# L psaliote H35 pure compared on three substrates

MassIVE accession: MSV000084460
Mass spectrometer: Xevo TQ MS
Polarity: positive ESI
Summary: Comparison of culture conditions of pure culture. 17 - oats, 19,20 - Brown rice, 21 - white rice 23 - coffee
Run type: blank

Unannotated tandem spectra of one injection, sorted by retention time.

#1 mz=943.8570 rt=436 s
|ProductMz|relative abundance|
|---:|---:|
|57.072|51|
|125.097|38|
|175.079|34|
|353.233|40|
|629.543|63|
|648.478|30|
|661.534|32|
|687.458|63|
|721.605|100|
|800.587|70|

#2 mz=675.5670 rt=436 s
|ProductMz|relative abundance|
|---:|---:|
|149.140|45|
|377.254|52|
|393.336|62|
|393.357|83|
|393.819|100|
|394.351|75|
|396.255|37|
|411.353|63|
|644.504|36|
|649.361|38|

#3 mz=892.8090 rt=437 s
|ProductMz|relative abundance|
|---:|---:|
|263.238|58|
|280.236|75|
|339.279|59|
|523.449|53|
|595.436|79|
|595.468|61|
|611.475|48|
|615.461|100|
|873.702|53|
|875.727|59|

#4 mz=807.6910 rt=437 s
|ProductMz|relative abundance|
|---:|---:|
|295.235|44|
|367.298|39|
|452.393|39|
|473.367|49|
|507.336|56|
|528.436|73|
|529.394|100|
|623.500|45|
|659.284|39|
|805.550|60|

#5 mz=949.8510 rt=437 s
|ProductMz|relative abundance|
|---:|---:|
|291.188|9|
|355.283|10|
|499.243|7|
|581.412|8|
|610.431|13|
|614.484|7|
|653.467|100|
|654.484|44|
|656.488|8|
|811.619|13|

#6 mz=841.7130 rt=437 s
|ProductMz|relative abundance|
|---:|---:|
|263.237|8|
|280.265|14|
|498.206|13|
|529.338|7|
|644.598|14|
|644.624|8|
|645.602|10|
|662.606|100|
|663.614|39|
|664.622|10|

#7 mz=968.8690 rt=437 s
|ProductMz|relative abundance|
|---:|---:|
|337.223|26|
|409.261|33|
|571.507|40|
|671.480|24|
|687.460|68|
|687.491|52|
|688.486|100|
|698.488|27|
|802.825|36|
|966.726|40|

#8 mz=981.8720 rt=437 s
|ProductMz|relative abundance|
|---:|---:|
|69.071|83|
|287.141|42|
|531.405|57|
|533.424|58|
|550.400|68|
|619.544|100|
|635.521|45|
|685.493|40|
|701.449|53|
|781.519|42|

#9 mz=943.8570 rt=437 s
|ProductMz|relative abundance|
|---:|---:|
|145.098|77|
|185.156|53|
|220.207|30|
|337.293|35|
|353.245|35|
|613.478|100|
|647.489|43|
|687.465|94|
|783.244|33|
|844.633|33|

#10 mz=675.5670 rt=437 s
|ProductMz|relative abundance|
|---:|---:|
|84.087|25|
|109.099|100|
|129.102|34|
|200.039|34|
|263.034|28|
|309.285|33|
|394.359|43|
|411.359|81|
|588.547|30|
|657.582|29|

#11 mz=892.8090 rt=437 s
|ProductMz|relative abundance|
|---:|---:|
|285.224|40|
|595.419|40|
|596.430|52|
|599.581|33|
|611.465|41|
|613.485|84|
|615.479|100|
|779.618|49|
|875.702|54|
|876.754|53|

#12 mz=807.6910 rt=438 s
|ProductMz|relative abundance|
|---:|---:|
|257.184|86|
|313.280|84|
|339.296|55|
|527.386|97|
|529.399|51|
|563.297|100|
|637.473|52|
|737.570|66|
|791.621|51|
|805.582|69|

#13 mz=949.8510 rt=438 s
|ProductMz|relative abundance|
|---:|---:|
|138.138|10|
|402.257|7|
|619.481|9|
|633.484|7|
|653.473|100|
|654.445|27|
|654.479|35|
|655.461|13|
|655.487|14|
|773.549|16|

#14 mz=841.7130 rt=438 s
|ProductMz|relative abundance|
|---:|---:|
|339.297|7|
|561.385|6|
|644.604|8|
|646.607|7|
|662.610|100|
|663.617|43|
|664.598|8|
|669.513|8|
|680.605|8|
|681.627|15|

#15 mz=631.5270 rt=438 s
|ProductMz|relative abundance|
|---:|---:|
|161.143|64|
|175.147|45|
|241.202|46|
|261.217|74|
|306.288|45|
|374.705|64|
|392.446|79|
|492.800|69|
|613.488|100|
|629.514|93|

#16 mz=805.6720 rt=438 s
|ProductMz|relative abundance|
|---:|---:|
|111.079|68|
|149.130|78|
|184.072|51|
|510.387|100|
|527.372|42|
|549.305|78|
|777.625|48|
|778.770|82|
|786.574|46|
|803.600|62|

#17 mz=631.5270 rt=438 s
|ProductMz|relative abundance|
|---:|---:|
|124.119|56|
|133.100|28|
|195.088|26|
|247.206|31|
|277.214|43|
|295.228|26|
|319.227|100|
|376.252|33|
|435.348|56|
|613.554|64|

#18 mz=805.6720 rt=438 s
|ProductMz|relative abundance|
|---:|---:|
|184.071|100|
|342.093|26|
|347.272|24|
|449.444|19|
|453.353|35|
|520.317|17|
|526.313|19|
|549.286|34|
|803.627|22|
|805.678|18|

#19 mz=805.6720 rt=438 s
|ProductMz|relative abundance|
|---:|---:|
|208.122|87|
|233.129|59|
|391.215|68|
|495.441|100|
|507.371|52|
|521.355|57|
|537.960|70|
|790.576|52|
|798.772|56|
|803.574|83|

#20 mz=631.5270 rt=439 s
|ProductMz|relative abundance|
|---:|---:|
|161.095|33|
|222.149|45|
|306.274|51|
|318.233|37|
|319.217|100|
|321.231|54|
|338.275|63|
|443.459|65|
|520.393|37|
|597.490|72|

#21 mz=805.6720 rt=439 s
|ProductMz|relative abundance|
|---:|---:|
|189.086|35|
|229.137|39|
|339.294|40|
|351.250|49|
|417.340|34|
|473.358|40|
|473.480|40|
|510.385|100|
|700.003|73|
|736.406|34|

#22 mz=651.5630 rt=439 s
|ProductMz|relative abundance|
|---:|---:|
|144.143|15|
|198.237|28|
|261.231|16|
|280.263|56|
|287.096|16|
|317.924|16|
|497.656|25|
|618.566|16|
|618.586|31|
|636.588|100|

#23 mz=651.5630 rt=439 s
|ProductMz|relative abundance|
|---:|---:|
|96.090|16|
|149.129|20|
|315.136|19|
|382.158|16|
|612.386|20|
|617.510|17|
|618.567|28|
|636.580|70|
|636.604|100|
|640.523|22|

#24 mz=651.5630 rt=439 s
|ProductMz|relative abundance|
|---:|---:|
|262.259|13|
|280.266|11|
|298.277|16|
|300.678|10|
|531.209|12|
|568.714|12|
|600.582|16|
|618.582|21|
|619.536|21|
|636.589|100|

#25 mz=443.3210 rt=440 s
|ProductMz|relative abundance|
|---:|---:|
|181.085|24|
|199.147|19|
|205.200|31|
|317.194|17|
|331.230|35|
|352.673|100|
|427.017|23|
|427.304|19|
|428.357|21|
|429.357|26|

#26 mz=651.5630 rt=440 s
|ProductMz|relative abundance|
|---:|---:|
|263.261|18|
|265.067|17|
|277.218|20|
|280.264|55|
|355.287|15|
|550.450|27|
|613.377|20|
|618.570|16|
|636.591|100|
|637.597|23|

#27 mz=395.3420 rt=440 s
|ProductMz|relative abundance|
|---:|---:|
|95.086|80|
|105.069|73|
|111.044|64|
|117.076|72|
|147.117|92|
|163.147|100|
|255.222|90|
|258.228|84|
|261.260|72|
|271.246|82|

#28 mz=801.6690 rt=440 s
|ProductMz|relative abundance|
|---:|---:|
|113.029|31|
|184.072|100|
|275.209|64|
|505.353|38|
|521.322|53|
|528.996|33|
|545.346|39|
|615.485|38|
|657.504|70|
|738.685|31|

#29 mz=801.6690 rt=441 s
|ProductMz|relative abundance|
|---:|---:|
|184.065|26|
|184.077|60|
|191.180|23|
|313.281|50|
|337.275|55|
|490.358|29|
|509.387|49|
|521.303|100|
|613.487|36|
|713.524|21|

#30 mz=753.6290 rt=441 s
|ProductMz|relative abundance|
|---:|---:|
|177.054|23|
|262.254|100|
|263.251|33|
|515.251|24|
|572.538|33|
|573.541|20|
|574.560|13|
|590.553|18|
|611.984|17|
|753.630|12|

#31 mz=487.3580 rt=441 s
|ProductMz|relative abundance|
|---:|---:|
|68.057|5|
|121.151|4|
|160.118|4|
|260.248|3|
|363.144|2|
|365.145|2|
|397.310|2|
|444.362|3|
|446.322|2|
|487.361|100|

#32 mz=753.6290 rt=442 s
|ProductMz|relative abundance|
|---:|---:|
|163.047|11|
|185.138|11|
|262.255|100|
|263.243|46|
|263.261|28|
|499.375|10|
|572.541|50|
|573.540|14|
|574.554|19|
|575.563|12|

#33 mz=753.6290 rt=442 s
|ProductMz|relative abundance|
|---:|---:|
|57.068|11|
|262.252|100|
|262.278|10|
|263.257|19|
|264.264|12|
|337.058|11|
|499.370|14|
|572.523|13|
|572.548|39|
|581.452|11|

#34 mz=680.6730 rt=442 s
|ProductMz|relative abundance|
|---:|---:|
|262.241|7|
|262.255|19|
|263.264|7|
|280.265|36|
|281.263|9|
|299.280|7|
|645.597|10|
|662.605|100|
|663.614|55|
|664.601|8|

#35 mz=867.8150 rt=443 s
|ProductMz|relative abundance|
|---:|---:|
|506.363|32|
|513.371|35|
|555.436|32|
|611.464|100|
|611.485|34|
|612.472|42|
|613.480|57|
|753.591|58|
|849.691|64|
|850.688|57|

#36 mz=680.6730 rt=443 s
|ProductMz|relative abundance|
|---:|---:|
|262.246|9|
|262.264|9|
|280.264|34|
|298.275|12|
|424.381|11|
|644.599|22|
|645.599|11|
|662.608|100|
|663.607|48|
|664.611|13|

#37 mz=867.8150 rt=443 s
|ProductMz|relative abundance|
|---:|---:|
|171.114|31|
|287.244|31|
|405.322|35|
|428.356|57|
|611.453|54|
|611.473|53|
|753.578|35|
|753.606|33|
|754.618|30|
|849.693|100|

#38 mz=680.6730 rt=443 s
|ProductMz|relative abundance|
|---:|---:|
|262.254|20|
|263.236|6|
|280.261|19|
|281.264|13|
|298.274|10|
|644.596|19|
|645.599|17|
|662.610|100|
|663.607|41|
|664.622|7|

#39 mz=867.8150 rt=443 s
|ProductMz|relative abundance|
|---:|---:|
|265.075|31|
|383.338|36|
|425.337|28|
|477.398|37|
|537.443|48|
|597.488|27|
|611.476|100|
|612.474|39|
|753.595|78|
|849.681|94|

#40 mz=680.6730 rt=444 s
|ProductMz|relative abundance|
|---:|---:|
|262.254|21|
|280.266|24|
|298.272|13|
|424.376|8|
|644.573|9|
|644.605|10|
|645.597|10|
|662.606|100|
|663.604|44|
|663.628|20|

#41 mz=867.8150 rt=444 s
|ProductMz|relative abundance|
|---:|---:|
|313.275|33|
|521.447|49|
|593.443|42|
|611.473|38|
|629.474|24|
|753.612|26|
|767.612|28|
|849.698|100|
|849.960|28|
|850.690|29|

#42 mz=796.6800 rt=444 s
|ProductMz|relative abundance|
|---:|---:|
|81.068|8|
|184.073|63|
|337.272|100|
|507.354|10|
|514.502|9|
|594.524|9|
|599.508|46|
|617.519|14|
|776.424|9|
|780.568|9|

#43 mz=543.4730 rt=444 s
|ProductMz|relative abundance|
|---:|---:|
|95.086|61|
|102.132|100|
|148.119|17|
|149.142|24|
|387.322|23|
|501.390|25|
|502.392|23|
|525.472|58|
|528.403|21|
|543.475|35|

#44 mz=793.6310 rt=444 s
|ProductMz|relative abundance|
|---:|---:|
|83.086|12|
|159.111|15|
|184.070|50|
|201.162|28|
|337.274|100|
|495.412|37|
|537.320|24|
|599.495|38|
|617.516|23|
|793.632|48|

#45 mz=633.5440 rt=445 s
|ProductMz|relative abundance|
|---:|---:|
|167.063|18|
|306.277|38|
|333.234|19|
|337.268|100|
|338.282|36|
|353.270|17|
|501.403|18|
|572.349|18|
|615.489|41|
|616.501|21|

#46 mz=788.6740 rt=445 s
|ProductMz|relative abundance|
|---:|---:|
|189.164|13|
|313.275|81|
|337.273|17|
|339.287|57|
|340.287|19|
|340.306|10|
|493.342|13|
|507.373|10|
|577.518|100|
|578.518|44|

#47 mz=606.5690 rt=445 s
|ProductMz|relative abundance|
|---:|---:|
|95.086|11|
|277.223|17|
|306.259|11|
|306.279|8|
|324.288|100|
|325.284|15|
|325.298|10|
|326.312|9|
|342.304|19|
|589.478|38|

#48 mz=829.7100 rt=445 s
|ProductMz|relative abundance|
|---:|---:|
|184.073|100|
|207.095|37|
|277.211|27|
|309.280|23|
|560.164|24|
|614.487|32|
|619.520|65|
|728.510|33|
|827.588|32|
|829.713|29|

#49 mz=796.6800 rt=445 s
|ProductMz|relative abundance|
|---:|---:|
|86.096|19|
|184.072|100|
|263.242|31|
|337.271|84|
|338.284|23|
|339.282|21|
|377.295|16|
|467.366|23|
|599.502|38|
|600.504|28|

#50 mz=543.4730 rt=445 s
|ProductMz|relative abundance|
|---:|---:|
|74.094|66|
|102.128|100|
|121.104|23|
|311.212|25|
|397.240|33|
|421.385|29|
|487.323|25|
|488.338|40|
|491.977|30|
|525.455|27|

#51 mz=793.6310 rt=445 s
|ProductMz|relative abundance|
|---:|---:|
|86.099|12|
|124.999|23|
|184.078|60|
|261.208|18|
|337.276|100|
|530.544|18|
|537.285|21|
|537.309|19|
|599.513|22|
|617.519|17|

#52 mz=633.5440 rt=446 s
|ProductMz|relative abundance|
|---:|---:|
|109.098|56|
|163.146|31|
|261.213|33|
|306.273|46|
|306.288|31|
|337.271|100|
|615.497|88|
|616.501|31|
|617.504|60|
|633.539|32|

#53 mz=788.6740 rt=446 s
|ProductMz|relative abundance|
|---:|---:|
|184.071|12|
|197.081|22|
|313.269|95|
|339.291|68|
|340.300|13|
|404.355|23|
|577.515|100|
|577.899|13|
|578.522|91|
|610.552|12|

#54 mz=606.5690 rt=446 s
|ProductMz|relative abundance|
|---:|---:|
|175.148|14|
|277.218|10|
|305.250|6|
|306.272|14|
|313.285|7|
|324.289|100|
|325.274|11|
|325.297|21|
|342.303|23|
|589.490|8|

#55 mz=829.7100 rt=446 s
|ProductMz|relative abundance|
|---:|---:|
|135.116|25|
|137.129|25|
|184.076|100|
|337.271|26|
|454.357|25|
|457.213|39|
|531.391|32|
|533.386|38|
|533.426|24|
|609.503|26|

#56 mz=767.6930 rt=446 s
|ProductMz|relative abundance|
|---:|---:|
|111.118|40|
|433.342|24|
|455.357|50|
|461.317|27|
|471.346|24|
|475.372|30|
|511.385|100|
|523.430|23|
|587.552|26|
|598.492|23|

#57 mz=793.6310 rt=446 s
|ProductMz|relative abundance|
|---:|---:|
|150.143|24|
|184.076|61|
|337.274|100|
|494.419|22|
|511.282|22|
|537.296|41|
|599.511|67|
|617.494|34|
|617.520|24|
|793.624|55|

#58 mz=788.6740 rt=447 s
|ProductMz|relative abundance|
|---:|---:|
|81.071|13|
|141.132|18|
|307.663|15|
|313.274|60|
|314.268|11|
|339.291|100|
|491.305|17|
|577.519|84|
|578.529|21|
|612.452|17|

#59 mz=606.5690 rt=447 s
|ProductMz|relative abundance|
|---:|---:|
|121.065|4|
|178.131|5|
|307.280|5|
|313.279|9|
|324.287|100|
|325.292|34|
|342.297|15|
|565.195|5|
|588.551|4|
|589.483|17|

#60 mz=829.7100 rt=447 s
|ProductMz|relative abundance|
|---:|---:|
|184.070|100|
|276.236|46|
|301.255|46|
|337.273|35|
|539.248|31|
|609.576|39|
|611.442|53|
|810.611|38|
|811.615|27|
|829.709|28|

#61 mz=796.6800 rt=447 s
|ProductMz|relative abundance|
|---:|---:|
|161.136|8|
|184.075|80|
|184.204|8|
|337.273|100|
|338.272|15|
|599.506|65|
|600.495|15|
|600.516|11|
|617.495|8|
|781.547|14|

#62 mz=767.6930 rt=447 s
|ProductMz|relative abundance|
|---:|---:|
|95.089|45|
|163.038|68|
|431.355|40|
|437.333|41|
|446.668|48|
|511.378|100|
|511.402|43|
|527.409|43|
|597.479|42|
|751.571|41|

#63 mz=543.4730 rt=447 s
|ProductMz|relative abundance|
|---:|---:|
|102.128|100|
|135.114|8|
|276.114|12|
|311.271|8|
|430.270|7|
|487.339|6|
|525.475|7|
|526.470|12|
|526.502|10|
|543.471|20|

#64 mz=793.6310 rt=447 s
|ProductMz|relative abundance|
|---:|---:|
|95.084|17|
|184.075|46|
|297.231|18|
|337.277|100|
|511.285|20|
|511.312|15|
|511.371|37|
|599.498|21|
|617.518|30|
|793.629|46|

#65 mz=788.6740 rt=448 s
|ProductMz|relative abundance|
|---:|---:|
|184.079|26|
|313.273|100|
|314.278|23|
|339.291|54|
|340.286|20|
|543.473|11|
|577.516|89|
|578.524|69|
|608.564|22|
|636.324|18|

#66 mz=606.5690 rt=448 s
|ProductMz|relative abundance|
|---:|---:|
|306.288|9|
|324.289|100|
|324.317|9|
|325.275|8|
|325.291|13|
|326.301|6|
|342.303|16|
|343.303|10|
|473.370|7|
|540.116|8|

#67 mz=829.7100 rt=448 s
|ProductMz|relative abundance|
|---:|---:|
|109.105|100|
|199.143|43|
|337.281|57|
|519.152|66|
|529.351|49|
|547.366|50|
|550.423|42|
|620.528|53|
|671.505|50|
|827.617|48|

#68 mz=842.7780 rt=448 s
|ProductMz|relative abundance|
|---:|---:|
|262.254|17|
|280.266|14|
|626.593|5|
|644.594|10|
|662.607|100|
|662.653|7|
|663.609|38|
|664.619|9|
|680.620|25|
|681.624|11|

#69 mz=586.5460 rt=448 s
|ProductMz|relative abundance|
|---:|---:|
|81.072|2|
|245.225|4|
|306.278|100|
|307.284|12|
|308.290|3|
|309.096|4|
|324.288|24|
|325.294|5|
|395.173|2|
|569.512|3|

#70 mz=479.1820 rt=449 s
|ProductMz|relative abundance|
|---:|---:|
|198.155|50|
|229.164|23|
|283.169|28|
|283.185|21|
|316.284|42|
|339.297|68|
|353.147|50|
|428.356|34|
|435.217|100|
|437.800|23|

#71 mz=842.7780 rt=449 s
|ProductMz|relative abundance|
|---:|---:|
|280.262|11|
|298.271|8|
|644.597|20|
|645.599|13|
|649.494|5|
|662.604|100|
|663.614|48|
|664.614|7|
|680.613|15|
|681.618|8|

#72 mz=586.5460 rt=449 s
|ProductMz|relative abundance|
|---:|---:|
|196.175|2|
|305.262|2|
|306.279|100|
|307.284|24|
|324.290|20|
|325.290|8|
|470.450|3|
|568.500|5|
|576.088|3|
|586.552|5|

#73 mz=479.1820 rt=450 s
|ProductMz|relative abundance|
|---:|---:|
|123.114|11|
|133.090|11|
|151.112|12|
|177.112|100|
|198.146|21|
|199.152|10|
|213.091|11|
|361.261|10|
|386.360|8|
|396.104|9|

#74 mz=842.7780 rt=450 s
|ProductMz|relative abundance|
|---:|---:|
|262.254|5|
|263.248|7|
|280.263|7|
|626.609|6|
|644.592|22|
|662.607|100|
|663.584|11|
|663.614|38|
|680.616|30|
|681.616|16|

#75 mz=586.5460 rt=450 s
|ProductMz|relative abundance|
|---:|---:|
|304.254|2|
|306.279|100|
|307.281|24|
|308.293|4|
|324.291|27|
|325.292|4|

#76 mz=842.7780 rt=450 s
|ProductMz|relative abundance|
|---:|---:|
|262.258|9|
|280.268|7|
|298.265|5|
|424.381|4|
|644.597|13|
|662.604|100|
|663.606|20|
|680.617|13|
|681.627|6|
|825.609|6|

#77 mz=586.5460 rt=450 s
|ProductMz|relative abundance|
|---:|---:|
|277.209|2|
|277.221|2|
|306.279|100|
|307.266|5|
|307.283|17|
|308.279|2|
|308.298|3|
|324.292|23|
|325.294|4|
|568.499|2|

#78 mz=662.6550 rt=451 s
|ProductMz|relative abundance|
|---:|---:|
|95.084|40|
|262.251|54|
|263.249|54|
|280.268|43|
|298.273|96|
|393.392|57|
|560.290|36|
|644.601|100|
|644.620|35|
|645.608|45|

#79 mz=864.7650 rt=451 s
|ProductMz|relative abundance|
|---:|---:|
|368.342|50|
|535.417|42|
|555.432|84|
|593.444|61|
|611.473|83|
|629.488|49|
|633.572|57|
|662.443|42|
|753.592|100|
|777.728|43|

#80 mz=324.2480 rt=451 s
|ProductMz|relative abundance|
|---:|---:|
|151.107|37|
|202.962|61|
|203.015|47|
|205.194|37|
|215.888|100|
|243.887|75|
|263.249|68|
|284.290|67|
|285.302|68|
|307.261|34|

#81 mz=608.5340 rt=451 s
|ProductMz|relative abundance|
|---:|---:|
|165.121|30|
|243.226|40|
|264.282|28|
|307.284|47|
|313.265|29|
|313.285|31|
|324.292|100|
|325.286|61|
|329.267|40|
|513.357|36|

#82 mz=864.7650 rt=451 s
|ProductMz|relative abundance|
|---:|---:|
|135.116|45|
|223.111|37|
|301.311|36|
|355.330|30|
|533.439|31|
|537.442|44|
|595.451|38|
|611.462|100|
|753.611|37|
|849.684|48|

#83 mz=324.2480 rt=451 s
|ProductMz|relative abundance|
|---:|---:|
|115.967|25|
|202.867|48|
|215.890|100|
|243.886|26|
|245.868|47|
|262.896|24|
|284.302|26|
|285.301|24|
|306.274|25|
|324.249|48|

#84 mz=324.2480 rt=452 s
|ProductMz|relative abundance|
|---:|---:|
|119.091|14|
|133.099|9|
|199.899|14|
|208.173|9|
|213.891|25|
|215.889|26|
|243.886|100|
|245.878|12|
|284.297|49|
|285.293|23|

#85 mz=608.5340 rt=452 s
|ProductMz|relative abundance|
|---:|---:|
|94.075|23|
|243.218|34|
|324.292|70|
|325.294|100|
|606.498|30|

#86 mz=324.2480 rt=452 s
|ProductMz|relative abundance|
|---:|---:|
|136.117|15|
|215.884|16|
|215.892|44|
|215.920|12|
|217.883|18|
|243.884|100|
|248.132|20|
|285.295|43|
|306.265|30|
|309.274|23|

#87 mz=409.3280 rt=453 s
|ProductMz|relative abundance|
|---:|---:|
|123.080|78|
|133.102|53|
|145.109|47|
|164.122|92|
|189.161|100|
|195.114|47|
|211.158|47|
|215.187|71|
|257.232|61|
|355.289|73|

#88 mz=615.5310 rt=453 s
|ProductMz|relative abundance|
|---:|---:|
|119.084|34|
|135.117|41|
|163.151|33|
|187.147|39|
|251.238|48|
|261.219|62|
|279.234|100|
|301.232|36|
|335.257|44|
|339.291|38|

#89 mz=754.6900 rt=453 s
|ProductMz|relative abundance|
|---:|---:|
|252.267|13|
|264.267|100|
|265.275|27|
|282.282|16|
|516.440|13|
|574.556|39|
|575.556|30|
|576.571|19|
|577.585|9|
|592.556|13|

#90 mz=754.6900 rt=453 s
|ProductMz|relative abundance|
|---:|---:|
|252.266|21|
|253.273|8|
|264.269|100|
|265.272|13|
|282.277|10|
|562.549|13|
|574.550|71|
|575.560|22|
|576.570|14|
|592.561|9|

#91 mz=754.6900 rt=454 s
|ProductMz|relative abundance|
|---:|---:|
|252.267|16|
|264.269|100|
|265.269|47|
|282.283|8|
|471.299|10|
|574.555|51|
|575.558|21|
|576.544|9|
|577.572|9|
|592.564|13|

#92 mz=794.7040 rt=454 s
|ProductMz|relative abundance|
|---:|---:|
|170.997|26|
|184.073|100|
|313.278|29|
|456.185|22|
|467.380|33|
|511.379|24|
|523.465|24|
|534.229|29|
|613.546|25|
|778.588|26|

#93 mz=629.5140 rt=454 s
|ProductMz|relative abundance|
|---:|---:|
|171.099|49|
|279.242|50|
|306.266|53|
|306.280|100|
|307.280|75|
|309.093|59|
|319.224|42|
|346.279|43|
|443.407|96|
|483.788|96|

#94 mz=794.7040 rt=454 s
|ProductMz|relative abundance|
|---:|---:|
|86.095|8|
|124.997|9|
|184.072|100|
|184.119|13|
|467.371|8|
|499.351|7|
|511.365|8|
|537.300|9|
|627.503|7|
|766.608|10|

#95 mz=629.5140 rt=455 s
|ProductMz|relative abundance|
|---:|---:|
|306.278|100|
|319.224|53|
|324.281|76|
|337.278|24|
|484.308|28|
|569.516|22|
|588.538|27|
|609.443|38|
|615.476|52|
|615.491|90|

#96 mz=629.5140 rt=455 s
|ProductMz|relative abundance|
|---:|---:|
|171.102|17|
|193.122|28|
|265.075|23|
|293.206|21|
|306.279|100|
|317.209|17|
|321.241|22|
|353.273|16|
|587.491|17|
|617.067|25|

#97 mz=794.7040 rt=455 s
|ProductMz|relative abundance|
|---:|---:|
|86.094|16|
|170.156|13|
|184.065|37|
|184.077|100|
|269.236|15|
|413.301|15|
|477.362|15|
|513.356|16|
|515.327|17|
|779.594|13|

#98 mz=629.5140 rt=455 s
|ProductMz|relative abundance|
|---:|---:|
|306.272|63|
|306.285|73|
|307.283|75|
|324.285|58|
|337.276|73|
|346.274|100|
|415.267|91|
|539.448|55|
|587.526|41|
|599.469|68|

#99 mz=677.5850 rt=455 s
|ProductMz|relative abundance|
|---:|---:|
|81.069|4|
|262.255|14|
|280.264|9|
|298.275|6|
|551.322|4|
|644.594|16|
|661.427|3|
|662.609|100|
|662.766|4|
|663.617|4|

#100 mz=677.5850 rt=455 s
|ProductMz|relative abundance|
|---:|---:|
|245.235|5|
|262.253|18|
|280.263|13|
|298.268|9|
|567.327|4|
|626.586|7|
|626.833|4|
|644.596|15|
|662.606|100|
|663.596|4|

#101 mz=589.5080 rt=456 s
|ProductMz|relative abundance|
|---:|---:|
|264.265|29|
|277.215|7|
|306.282|30|
|307.287|100|
|308.282|58|
|309.303|7|
|325.293|20|
|326.302|8|
|570.517|10|
|574.571|7|

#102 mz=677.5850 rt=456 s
|ProductMz|relative abundance|
|---:|---:|
|262.253|5|
|280.256|7|
|298.269|11|
|393.340|4|
|406.361|3|
|424.380|3|
|626.595|4|
|644.594|16|
|662.605|100|
|663.602|5|

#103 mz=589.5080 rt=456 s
|ProductMz|relative abundance|
|---:|---:|
|179.144|10|
|264.269|60|
|277.219|14|
|306.282|64|
|307.282|100|
|308.288|38|
|324.275|13|
|324.294|17|
|325.284|12|
|574.566|14|

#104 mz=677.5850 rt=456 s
|ProductMz|relative abundance|
|---:|---:|
|219.127|6|
|245.213|5|
|245.229|7|
|262.253|20|
|280.261|23|
|298.272|18|
|623.419|5|
|626.590|5|
|644.605|12|
|662.607|100|

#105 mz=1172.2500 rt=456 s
|ProductMz|relative abundance|
|---:|---:|
|306.280|100|
|307.284|25|
|324.290|39|
|325.292|5|
|586.504|3|
|586.526|3|

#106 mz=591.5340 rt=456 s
|ProductMz|relative abundance|
|---:|---:|
|225.040|11|
|252.270|19|
|253.139|12|
|264.269|100|
|265.265|24|
|282.278|25|
|351.255|14|
|539.362|15|
|574.527|10|
|574.548|16|

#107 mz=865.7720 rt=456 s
|ProductMz|relative abundance|
|---:|---:|
|207.221|57|
|246.234|32|
|363.271|100|
|537.419|62|
|573.486|34|
|611.482|59|
|753.599|60|
|754.624|45|
|781.649|33|
|849.718|37|

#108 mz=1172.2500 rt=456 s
|ProductMz|relative abundance|
|---:|---:|
|62.059|3|
|245.229|2|
|306.279|100|
|307.281|22|
|308.291|4|
|324.290|62|
|325.293|15|
|586.523|7|
|587.516|6|

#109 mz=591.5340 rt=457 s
|ProductMz|relative abundance|
|---:|---:|
|109.096|8|
|136.120|8|
|252.273|9|
|264.271|100|
|265.270|9|
|279.230|12|
|282.286|11|
|327.355|12|
|574.562|19|
|575.552|9|

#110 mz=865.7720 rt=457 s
|ProductMz|relative abundance|
|---:|---:|
|193.048|44|
|229.200|34|
|499.387|35|
|538.430|35|
|611.465|100|
|612.436|39|
|721.723|67|
|736.888|47|
|770.617|37|
|863.575|50|

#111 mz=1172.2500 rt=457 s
|ProductMz|relative abundance|
|---:|---:|
|62.061|3|
|306.279|100|
|307.264|6|
|307.283|19|
|308.279|5|
|324.290|47|
|325.292|13|
|326.308|7|
|586.513|2|

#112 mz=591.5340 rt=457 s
|ProductMz|relative abundance|
|---:|---:|
|233.231|7|
|252.269|17|
|261.222|12|
|264.269|100|
|278.237|7|
|282.276|19|
|282.288|6|
|307.283|10|
|574.548|11|
|574.565|8|

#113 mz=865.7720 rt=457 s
|ProductMz|relative abundance|
|---:|---:|
|93.072|38|
|215.189|34|
|231.168|24|
|356.178|29|
|498.247|38|
|611.449|100|
|645.040|42|
|695.351|32|
|777.587|28|
|850.661|28|

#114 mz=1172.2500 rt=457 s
|ProductMz|relative abundance|
|---:|---:|
|161.130|2|
|245.225|3|
|306.280|100|
|307.282|19|
|308.293|2|
|324.290|45|
|325.294|6|
|586.531|4|

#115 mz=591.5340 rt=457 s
|ProductMz|relative abundance|
|---:|---:|
|95.088|8|
|97.067|7|
|187.148|9|
|252.266|17|
|264.266|100|
|265.269|31|
|282.281|17|
|283.289|20|
|574.556|12|
|575.560|13|

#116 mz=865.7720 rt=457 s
|ProductMz|relative abundance|
|---:|---:|
|83.083|53|
|121.107|93|
|123.117|55|
|389.330|93|
|443.313|75|
|457.214|63|
|484.372|62|
|630.471|85|
|753.601|55|
|849.722|100|

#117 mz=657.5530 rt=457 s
|ProductMz|relative abundance|
|---:|---:|
|306.288|24|
|319.221|41|
|360.267|31|
|376.257|26|
|407.278|20|
|429.326|24|
|431.320|40|
|459.283|26|
|644.439|29|
|655.483|100|

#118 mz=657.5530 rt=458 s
|ProductMz|relative abundance|
|---:|---:|
|133.086|88|
|317.260|74|
|319.224|78|
|320.230|67|
|321.231|41|
|321.247|43|
|375.267|45|
|376.250|44|
|655.476|100|
|655.510|97|
